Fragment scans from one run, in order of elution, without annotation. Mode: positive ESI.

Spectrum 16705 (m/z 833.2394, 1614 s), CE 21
180.1606(30) 330.9818(29) 334.3539(27) 355.0704(62) 356.0701(43) 357.0693(59) 517.0117(32) 635.4396(27) 651.1178(32) 747.4874(100)

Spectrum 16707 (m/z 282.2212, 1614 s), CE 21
52.9101(2) 61.9123(3) 203.0849(12) 237.1771(2) 282.2217(100)

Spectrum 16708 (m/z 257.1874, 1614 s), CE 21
256.2636(5) 257.0492(1) 257.1880(6) 257.2667(100)

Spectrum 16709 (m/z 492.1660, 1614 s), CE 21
85.1013(5) 102.1277(100) 129.9533(1) 158.9644(2) 160.1420(1) 175.1125(1) 492.1662(8)

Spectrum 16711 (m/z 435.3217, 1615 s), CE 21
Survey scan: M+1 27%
83.0436(75) 94.0594(78) 126.0536(79) 157.2038(73) 183.1702(100)

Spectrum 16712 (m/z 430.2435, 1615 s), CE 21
60.0809(11) 64.9774(18) 90.9884(9) 98.9841(12) 158.9641(100) 162.1765(8) 278.2882(7) 311.2594(7) 311.2944(73) 430.2408(69)

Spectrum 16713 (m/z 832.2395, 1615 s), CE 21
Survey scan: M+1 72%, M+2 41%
149.0450(9) 158.9641(11) 202.0900(10) 239.0948(10) 281.0512(12) 299.0618(13) 355.0696(51) 359.0301(8) 429.0879(9) 832.2383(100)

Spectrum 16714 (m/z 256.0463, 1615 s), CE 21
88.0757(60) 194.0093(59) 256.0461(100)

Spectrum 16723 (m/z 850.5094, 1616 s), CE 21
382.1618(8) 443.1709(40) 499.2316(20) 555.2930(21) 563.2263(15) 591.2224(12) 609.2346(21) 647.2823(11) 741.4648(8) 850.5093(100)

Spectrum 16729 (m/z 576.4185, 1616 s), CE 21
75.0069(19) 80.1049(21) 102.1277(100) 159.9848(20) 203.2332(19) 428.3725(18) 453.5182(18) 503.2196(20) 536.3670(19) 576.4189(36)

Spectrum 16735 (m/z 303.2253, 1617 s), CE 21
102.1277(100) 164.1015(12) 205.0514(12)

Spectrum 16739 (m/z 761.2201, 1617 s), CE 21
89.0599(10) 89.0634(7) 98.8917(9) 184.0735(100) 299.0612(12) 300.0625(12) 343.3412(7) 535.0408(10) 543.3874(8) 761.2211(79)

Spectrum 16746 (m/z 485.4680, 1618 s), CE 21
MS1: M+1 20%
92.8714(13) 102.1277(100) 104.1138(14) 175.1213(13) 197.9303(11) 240.0769(13) 306.1801(15)

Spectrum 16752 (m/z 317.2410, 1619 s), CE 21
98.9185(14) 102.1278(100) 205.9855(19) 233.2250(16) 278.7122(17)

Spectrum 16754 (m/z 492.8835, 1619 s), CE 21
85.1012(4) 102.1276(100) 103.1310(6) 158.9644(2) 179.1736(1) 323.3176(2) 344.3123(1) 412.2909(1)

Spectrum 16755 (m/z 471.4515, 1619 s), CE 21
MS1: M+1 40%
88.1123(100) 93.0974(34) 391.0447(42) 471.4518(48)

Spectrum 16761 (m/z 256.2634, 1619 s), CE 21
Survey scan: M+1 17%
256.0464(1) 256.1846(6) 256.2633(100)

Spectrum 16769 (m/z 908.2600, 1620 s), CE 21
227.9799(18) 231.8418(17) 264.9850(19) 430.0869(23) 480.3018(17) 601.0100(20) 625.0185(19) 908.2609(100)

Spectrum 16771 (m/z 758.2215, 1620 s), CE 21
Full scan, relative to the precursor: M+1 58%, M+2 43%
184.0731(8) 239.0947(8) 281.0514(8) 299.0615(30) 355.0693(13) 359.0285(16) 415.0371(8) 429.0887(14) 503.1082(11) 758.2214(100)

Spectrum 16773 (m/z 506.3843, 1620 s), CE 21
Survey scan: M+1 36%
56.0757(91) 68.9153(100) 136.0588(89) 204.2392(76) 454.1365(98)

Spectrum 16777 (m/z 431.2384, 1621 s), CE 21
64.9774(15) 98.9841(13) 134.9628(6) 158.9641(100) 202.9500(5) 223.8449(6) 361.0252(6) 369.7426(5) 431.2410(19)

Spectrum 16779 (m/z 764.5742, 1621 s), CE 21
102.1277(100) 150.1174(8) 158.9643(11) 296.8868(8) 419.2603(7) 492.8800(8) 579.5245(9) 631.4857(7) 679.7503(7) 764.5761(43)

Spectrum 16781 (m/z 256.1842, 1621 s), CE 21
88.0756(11) 256.1844(100)

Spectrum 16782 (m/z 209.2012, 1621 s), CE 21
149.0234(5) 167.0338(1) 209.2011(100)

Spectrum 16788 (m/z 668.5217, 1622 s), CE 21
76.9901(73) 109.1221(81) 275.6925(76) 413.2654(100) 492.3683(83)

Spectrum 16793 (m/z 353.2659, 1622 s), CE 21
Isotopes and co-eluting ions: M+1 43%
51.0621(2) 61.0189(2) 80.9479(6) 92.0520(2) 231.7968(2) 268.0349(2) 299.2061(2) 307.0895(2) 347.7645(2) 353.2661(100)

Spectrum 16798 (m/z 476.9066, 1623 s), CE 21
88.1120(37) 122.8639(23) 125.0671(26) 158.9642(100) 177.0753(25) 320.2110(26) 396.6761(24) 427.3110(25) 447.8074(27) 476.9068(27)

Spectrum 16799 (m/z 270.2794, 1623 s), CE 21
216.0380(4) 225.9584(4) 270.2790(100)

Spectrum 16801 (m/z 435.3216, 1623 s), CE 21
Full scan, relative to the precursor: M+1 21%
56.8995(77) 93.9823(84) 101.0014(87) 112.0377(80) 173.0442(75) 181.0118(89) 364.0094(100) 367.0962(85) 380.8745(90) 389.1942(75)

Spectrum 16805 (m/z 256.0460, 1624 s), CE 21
194.0091(60) 256.0459(100)

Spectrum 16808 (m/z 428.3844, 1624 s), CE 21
73.0467(51) 127.8812(46) 202.0967(58) 220.1555(54) 312.7061(48) 324.2324(49) 341.0176(62) 359.0285(100) 362.2529(50) 428.3834(83)

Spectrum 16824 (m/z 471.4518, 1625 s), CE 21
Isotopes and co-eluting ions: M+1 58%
88.1120(65) 102.1277(100) 160.0966(60) 268.9026(48) 410.0839(49) 418.7430(49) 454.4953(47)

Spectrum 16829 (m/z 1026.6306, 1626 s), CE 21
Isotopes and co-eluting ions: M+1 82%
203.0850(56) 563.2288(22) 619.2833(15) 625.0217(11) 636.8660(11) 675.3516(27) 731.4121(28) 733.0163(10) 767.3480(11) 1026.6270(100)

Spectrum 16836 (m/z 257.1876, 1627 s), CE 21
195.0128(5) 257.1879(100)

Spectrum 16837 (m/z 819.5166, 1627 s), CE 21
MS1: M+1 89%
142.1344(87) 173.9054(89) 177.9283(90) 198.7717(81) 200.7723(89) 275.9579(100) 329.9315(91) 339.1137(78) 447.2921(91)

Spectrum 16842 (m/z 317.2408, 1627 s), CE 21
80.9730(19) 102.1277(100) 105.9695(17) 299.1629(27)

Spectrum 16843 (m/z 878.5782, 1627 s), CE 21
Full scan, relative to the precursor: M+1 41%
415.1755(47) 471.2382(32) 527.3000(53) 563.2274(15) 581.2385(15) 619.2907(12) 675.3540(20) 731.4183(21) 749.4300(15) 878.5793(100)

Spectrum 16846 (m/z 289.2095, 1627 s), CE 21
64.9740(20) 73.0873(23) 88.1120(100) 90.9768(49) 148.8186(25) 149.8469(22) 158.9641(62) 188.8496(23) 220.9348(53)

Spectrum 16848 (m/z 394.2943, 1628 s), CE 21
150.0265(100) 151.0276(77) 168.0357(71) 187.0907(69) 205.8577(66) 209.1171(79) 221.0931(59) 260.7193(64) 323.0729(69) 323.9289(83)

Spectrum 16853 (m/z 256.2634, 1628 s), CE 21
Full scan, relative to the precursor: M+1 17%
194.0093(2) 256.2633(100)

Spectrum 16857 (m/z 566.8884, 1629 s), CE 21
70.9174(31) 77.0513(37) 158.9641(44) 284.2949(100)

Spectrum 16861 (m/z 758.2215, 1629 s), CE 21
184.0731(9) 239.0949(8) 281.0516(10) 299.0614(34) 355.0708(16) 359.0279(16) 415.0370(15) 429.0885(9) 503.1064(12) 758.2213(100)

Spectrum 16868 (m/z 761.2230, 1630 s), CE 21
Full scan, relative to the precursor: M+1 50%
91.1251(8) 121.9918(8) 184.0735(99) 253.0836(8) 300.0627(9) 416.0349(8) 417.0366(8) 418.0315(9) 470.2024(9) 761.2206(100)

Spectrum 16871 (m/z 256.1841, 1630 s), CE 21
102.0912(2) 194.0093(8) 256.1842(100)

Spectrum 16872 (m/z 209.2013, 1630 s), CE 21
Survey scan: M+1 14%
127.1229(1) 149.0234(6) 167.0338(1) 209.2011(100)

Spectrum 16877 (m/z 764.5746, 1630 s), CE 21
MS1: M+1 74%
92.9277(8) 102.1277(100) 197.0061(7) 240.2836(7) 257.3213(8) 284.9057(7) 285.1408(8) 603.1666(7) 735.7621(7) 764.5768(39)

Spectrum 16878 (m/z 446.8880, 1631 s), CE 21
149.0231(31) 174.9384(32) 203.0854(100) 260.8906(18) 323.0019(20) 349.0643(19) 353.4237(21)

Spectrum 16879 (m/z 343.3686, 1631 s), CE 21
95.9273(17) 165.8417(16) 203.0860(100) 211.1865(19) 283.2250(17)

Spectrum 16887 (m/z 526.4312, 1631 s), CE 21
88.1121(40) 102.1279(82) 132.1317(32) 133.0856(46) 209.1172(36) 327.2014(57) 363.7224(35) 526.4313(100)

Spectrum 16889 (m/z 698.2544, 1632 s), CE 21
137.9666(20) 158.9640(28) 203.0855(89) 221.0846(53) 239.0948(42) 270.9857(22) 295.1034(26) 318.2076(21) 490.2060(22) 698.2545(100)

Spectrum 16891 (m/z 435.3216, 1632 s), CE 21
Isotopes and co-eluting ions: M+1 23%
50.1731(63) 52.4816(61) 54.1948(57) 54.5999(60) 59.9806(57) 64.1345(58) 68.1527(56) 337.6163(63) 376.3849(65) 435.3260(100)

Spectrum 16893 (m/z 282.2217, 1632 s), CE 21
79.9366(1) 104.8590(1) 123.1622(1) 195.8379(2) 282.2217(100)

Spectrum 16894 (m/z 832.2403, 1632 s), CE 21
158.9641(7) 221.0843(7) 239.0953(8) 281.0512(9) 299.0608(15) 355.0699(51) 359.0289(8) 415.0372(7) 429.0882(6) 832.2394(100)

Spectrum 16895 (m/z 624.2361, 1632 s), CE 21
80.9479(46) 88.1120(59) 158.9644(58) 201.9577(48) 221.0847(62) 228.1560(48) 624.2328(100)

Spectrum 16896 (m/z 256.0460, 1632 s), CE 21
88.0756(16) 194.0093(58) 256.0460(100)

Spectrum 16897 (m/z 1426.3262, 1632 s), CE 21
203.0856(100) 233.9174(18) 473.1111(17) 503.7029(17) 543.7776(19) 578.5676(16) 747.5145(17) 1042.0728(18) 1210.0386(20) 1282.3551(21)

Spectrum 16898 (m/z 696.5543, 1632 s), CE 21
74.0818(33) 83.9508(31) 103.1228(35) 158.9641(89) 187.2396(27) 401.3969(30) 413.2669(100) 431.6620(35) 442.9290(29) 531.3721(38)

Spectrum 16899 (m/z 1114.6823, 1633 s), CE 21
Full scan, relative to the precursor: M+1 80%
146.8593(10) 237.1118(51) 293.1742(62) 328.9527(11) 819.4670(15) 875.5263(13) 942.6886(10) 1023.4577(10) 1097.6555(22) 1114.6840(100)

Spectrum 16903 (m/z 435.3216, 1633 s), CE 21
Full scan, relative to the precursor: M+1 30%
52.9971(47) 64.9526(45) 102.0257(49) 149.0239(95) 167.0337(71) 318.1152(56) 391.2540(55) 391.2838(100)

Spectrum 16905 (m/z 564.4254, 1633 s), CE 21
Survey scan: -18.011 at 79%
83.0541(81) 118.0390(100) 149.1207(91)

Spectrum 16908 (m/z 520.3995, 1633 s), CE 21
66.9962(74) 87.0322(87) 89.0604(90) 207.8582(85) 396.3252(88) 406.3746(95) 518.8393(100)

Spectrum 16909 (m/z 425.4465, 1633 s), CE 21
64.9775(13) 90.9768(15) 149.0228(12) 158.9638(100) 280.3482(9) 288.9207(17) 404.2835(9) 409.9593(9)

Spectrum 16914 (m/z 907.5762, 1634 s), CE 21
219.1748(8) 443.1701(27) 444.1726(18) 555.2949(6) 556.2979(11) 563.2320(5) 592.2268(10) 609.2344(10) 610.2347(16) 907.5772(100)

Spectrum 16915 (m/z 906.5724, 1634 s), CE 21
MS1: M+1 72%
219.1743(11) 429.0883(5) 443.1700(51) 499.2307(11) 555.2933(11) 563.2291(8) 591.2203(13) 609.2322(27) 611.3572(4) 906.5729(100)

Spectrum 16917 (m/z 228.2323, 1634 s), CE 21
168.1748(8) 228.2321(100)

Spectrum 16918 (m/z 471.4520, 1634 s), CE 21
61.9818(56) 80.9479(100) 94.0652(50) 197.1703(54) 240.0098(56)

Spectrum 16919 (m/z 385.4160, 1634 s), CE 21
61.9192(88) 71.9922(82) 180.7962(100) 375.1344(86)

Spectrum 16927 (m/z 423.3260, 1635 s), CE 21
393.7997(4) 402.9063(4) 423.3260(100)

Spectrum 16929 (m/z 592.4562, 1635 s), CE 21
95.8772(91) 115.9294(85) 263.1596(100) 342.8648(90)

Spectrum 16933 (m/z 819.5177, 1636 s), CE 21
238.9517(43) 336.0636(37) 429.2398(100) 511.2201(43) 511.2657(46) 514.9681(42)

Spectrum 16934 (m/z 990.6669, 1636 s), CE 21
188.0433(22) 275.3050(21) 315.6843(21) 339.6916(22) 436.7180(24) 462.3627(23) 990.6672(100)

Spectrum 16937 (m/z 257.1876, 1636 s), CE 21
57.0697(2) 81.9452(2) 94.8657(2) 195.0120(4) 195.0997(2) 196.0052(3) 202.8835(2) 217.7756(2) 223.1621(2) 257.1877(100)

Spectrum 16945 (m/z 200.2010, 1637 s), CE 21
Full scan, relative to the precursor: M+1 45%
74.0964(1) 140.1433(33) 168.1743(1) 200.2009(100)

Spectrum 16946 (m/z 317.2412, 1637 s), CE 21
102.1277(76) 134.8936(15) 203.0851(100) 208.9164(14) 264.0360(14) 285.2968(23)

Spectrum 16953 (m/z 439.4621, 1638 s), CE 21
51.9121(91) 102.1281(100) 193.8465(82) 281.9017(82) 282.0441(85) 297.0919(79)

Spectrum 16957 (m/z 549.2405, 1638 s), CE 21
66.3637(26) 106.1361(32) 135.6683(27) 184.6536(26) 297.2661(33) 336.5058(29) 413.2672(100)

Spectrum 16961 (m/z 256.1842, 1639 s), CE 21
88.0757(1) 194.0092(6) 256.1840(100)

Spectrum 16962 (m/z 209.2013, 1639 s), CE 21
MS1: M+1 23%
149.0233(13) 167.0338(2) 209.2011(100)

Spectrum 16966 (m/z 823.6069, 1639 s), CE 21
94.8900(18) 138.1236(17) 203.0856(100) 251.1149(18) 303.0477(18) 538.7860(21) 643.5765(16) 682.4152(21)

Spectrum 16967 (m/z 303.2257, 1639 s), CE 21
67.9285(16) 84.0102(17) 102.1277(100) 109.8723(16) 130.8642(16) 173.1375(17) 203.1431(18) 222.1432(16) 232.1639(15) 256.2866(17)

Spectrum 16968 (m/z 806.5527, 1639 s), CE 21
156.9261(8) 203.0852(51) 358.2609(9) 413.2670(57) 414.2691(100) 415.2720(80) 416.2751(35) 655.9035(8)

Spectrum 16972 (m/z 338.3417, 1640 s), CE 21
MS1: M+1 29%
256.2634(8) 338.3415(100)

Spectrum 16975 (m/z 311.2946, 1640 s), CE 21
67.0639(3) 73.8868(3) 125.1075(3) 203.0854(20) 207.1859(3) 208.1887(6) 311.2944(100)

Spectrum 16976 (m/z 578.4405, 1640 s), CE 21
105.0914(66) 158.9645(100) 172.1837(74) 190.8714(67) 234.9182(74) 299.7229(79) 317.2461(69) 464.3930(83)

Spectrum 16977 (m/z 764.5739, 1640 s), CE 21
93.9236(8) 98.9896(7) 102.1277(100) 158.9643(13) 223.8126(7) 284.1534(7) 341.9350(7) 663.4486(7) 680.6529(8) 764.5755(38)

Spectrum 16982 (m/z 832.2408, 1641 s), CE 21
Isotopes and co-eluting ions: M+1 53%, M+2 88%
149.0449(7) 221.0841(8) 239.0950(7) 281.0512(9) 299.0614(15) 355.0698(50) 359.0284(10) 415.0380(8) 429.0882(7) 832.2397(100)

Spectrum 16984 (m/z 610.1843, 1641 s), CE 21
73.0467(12) 210.2099(9) 221.0846(10) 239.0949(12) 281.0515(10) 355.0698(81) 413.2664(12) 415.0354(12) 497.5907(9) 610.1839(100)

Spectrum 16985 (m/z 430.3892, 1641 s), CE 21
60.0808(38) 64.9774(13) 90.9110(6) 98.9841(18) 158.9640(100) 220.0584(6) 311.2948(9) 357.9334(6) 430.3888(23)

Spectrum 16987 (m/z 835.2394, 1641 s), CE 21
119.0597(15) 158.0483(15) 203.0850(100) 280.1901(15) 357.0679(22) 413.2650(17) 675.3708(17) 747.4886(39) 748.4984(24) 835.2432(87)

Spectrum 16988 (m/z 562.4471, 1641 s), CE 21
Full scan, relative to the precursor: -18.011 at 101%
75.0531(30) 79.9842(40) 88.1121(100) 139.1379(39) 144.8242(37) 145.8557(38) 193.8531(35) 323.8958(36) 464.7929(48) 531.3048(36)

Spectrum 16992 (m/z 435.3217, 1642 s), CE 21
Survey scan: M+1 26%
134.8828(38) 136.0605(37) 192.9605(41) 307.2442(34) 389.0937(37) 435.3218(100)

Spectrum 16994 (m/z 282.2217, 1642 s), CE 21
66.8804(3) 90.1069(3) 282.2217(100)

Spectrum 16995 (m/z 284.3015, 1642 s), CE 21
284.2945(100)

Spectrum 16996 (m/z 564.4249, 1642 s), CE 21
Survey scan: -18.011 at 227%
71.1057(17) 74.0618(17) 109.1299(17) 203.0851(100) 272.7169(16) 303.3121(15) 421.3589(16) 431.5054(17) 445.1314(17) 461.0837(20)

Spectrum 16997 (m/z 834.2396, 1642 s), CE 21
127.0130(7) 178.1600(9) 355.0701(33) 356.0716(17) 357.0702(11) 507.1071(9) 584.5789(9) 683.5451(8) 747.4901(30) 834.2380(100)

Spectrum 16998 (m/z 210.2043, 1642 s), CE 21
148.1033(2) 149.0232(3) 150.0270(15) 150.0338(3) 152.1440(2) 168.0374(3) 210.2048(100)

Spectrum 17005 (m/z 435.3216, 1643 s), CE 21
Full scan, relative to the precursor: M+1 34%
54.0155(23) 80.9477(25) 103.9023(20) 149.0235(84) 300.6743(20) 386.4315(21) 391.2828(100)

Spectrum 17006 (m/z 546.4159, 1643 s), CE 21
74.9350(19) 76.0916(18) 103.8979(24) 139.0334(19) 156.1383(100) 183.7814(22) 266.9580(21) 412.7534(21)

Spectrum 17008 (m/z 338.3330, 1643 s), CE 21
256.2634(100)

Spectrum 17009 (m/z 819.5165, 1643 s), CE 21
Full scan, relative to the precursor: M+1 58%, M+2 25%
89.1083(18) 103.8602(21) 110.8530(17) 159.9804(18) 291.9842(17) 413.2654(100) 430.9129(23) 438.5311(17) 650.9911(19) 763.8083(20)

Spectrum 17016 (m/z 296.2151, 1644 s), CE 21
62.9778(21) 125.1075(34) 126.1105(25) 157.9025(29) 207.1856(39) 208.1890(100) 270.8083(22) 281.0518(27) 287.8130(23)

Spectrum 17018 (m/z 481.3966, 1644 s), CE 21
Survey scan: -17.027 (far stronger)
52.9886(35) 88.1120(100) 122.0438(39) 379.1691(39) 413.2657(88)

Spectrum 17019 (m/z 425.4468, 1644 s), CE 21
55.9078(14) 64.9775(17) 68.0806(13) 80.9629(13) 88.1120(15) 90.9768(17) 158.9641(100) 288.9222(23) 369.2776(22)

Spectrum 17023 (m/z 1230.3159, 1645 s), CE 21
203.0850(100) 283.1593(17) 341.0795(17) 407.2812(16) 1081.3217(24)

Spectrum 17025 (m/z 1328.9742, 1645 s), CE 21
151.8109(82) 176.7927(89) 521.1751(95) 528.2501(88) 624.9838(100) 991.3701(83)

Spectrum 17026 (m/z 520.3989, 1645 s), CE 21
102.1277(100) 103.9444(76) 198.9908(83)

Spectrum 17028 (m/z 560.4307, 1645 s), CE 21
67.0710(19) 158.9640(100) 166.0692(23) 170.1541(75) 288.9224(27) 354.7974(30) 421.9521(23)

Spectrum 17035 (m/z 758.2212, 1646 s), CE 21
184.0731(12) 281.0513(15) 299.0618(29) 341.0180(11) 355.0694(12) 359.0280(13) 415.0372(13) 429.0881(11) 503.1067(11) 758.2211(100)

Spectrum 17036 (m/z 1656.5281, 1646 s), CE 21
163.1315(84) 176.3810(95) 253.3111(87) 289.0912(92) 302.0383(84) 348.3795(85) 357.0376(89) 397.1889(91) 513.5848(95) 580.2901(100)

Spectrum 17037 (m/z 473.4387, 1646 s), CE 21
82.9449(70) 102.1278(100) 110.8537(45) 143.0871(44) 170.1555(42) 230.9117(41) 261.9729(49) 263.1391(42) 268.9578(51) 413.2651(95)

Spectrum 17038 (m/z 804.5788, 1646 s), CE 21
301.1410(4) 302.1440(2) 413.2661(100) 414.2696(96) 415.2729(2)

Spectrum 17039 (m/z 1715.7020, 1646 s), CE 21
154.6423(90) 157.4759(76) 277.6454(75) 486.3673(87) 506.7153(78) 585.2675(100) 816.1655(80) 851.3510(84) 1022.2808(89) 1068.2682(78)

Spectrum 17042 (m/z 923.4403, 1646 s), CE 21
203.0850(100) 340.9889(18) 413.2657(21) 684.6274(16)

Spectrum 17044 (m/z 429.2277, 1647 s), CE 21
50.9933(75) 92.9327(78) 107.9333(74) 152.0130(75) 203.0710(92) 318.0661(79) 351.8329(89) 359.0283(100) 382.7500(93)

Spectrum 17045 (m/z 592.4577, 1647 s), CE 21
85.0729(93) 85.9112(91) 190.8078(80) 263.7291(77) 411.3633(92) 530.6463(100)

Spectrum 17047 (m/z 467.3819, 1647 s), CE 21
74.0964(100) 75.0999(29) 129.1194(18) 151.9033(20) 189.9319(24) 209.8458(19) 218.9855(21) 225.2029(21) 249.9099(23) 453.5240(23)

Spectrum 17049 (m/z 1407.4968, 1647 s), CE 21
394.8517(90) 538.4190(86) 555.6381(99) 594.3040(100) 1079.1047(97)

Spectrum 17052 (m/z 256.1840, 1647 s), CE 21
194.0093(6) 203.0850(2) 256.1841(100)

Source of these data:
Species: Homo sapiens; human cytomegalovirus
Acquired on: Thermo Orbitrap Exploris 240
Preparation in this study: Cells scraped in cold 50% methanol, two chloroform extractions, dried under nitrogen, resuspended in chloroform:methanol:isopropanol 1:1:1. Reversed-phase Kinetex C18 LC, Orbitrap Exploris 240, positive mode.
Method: positive mode, reversed phase C18
Treatment: HCMV infection with vehicle (water)
Material: cultured primary fibroblast cells
Strain: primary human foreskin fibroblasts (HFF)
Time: 72 hours post infection
Dataset: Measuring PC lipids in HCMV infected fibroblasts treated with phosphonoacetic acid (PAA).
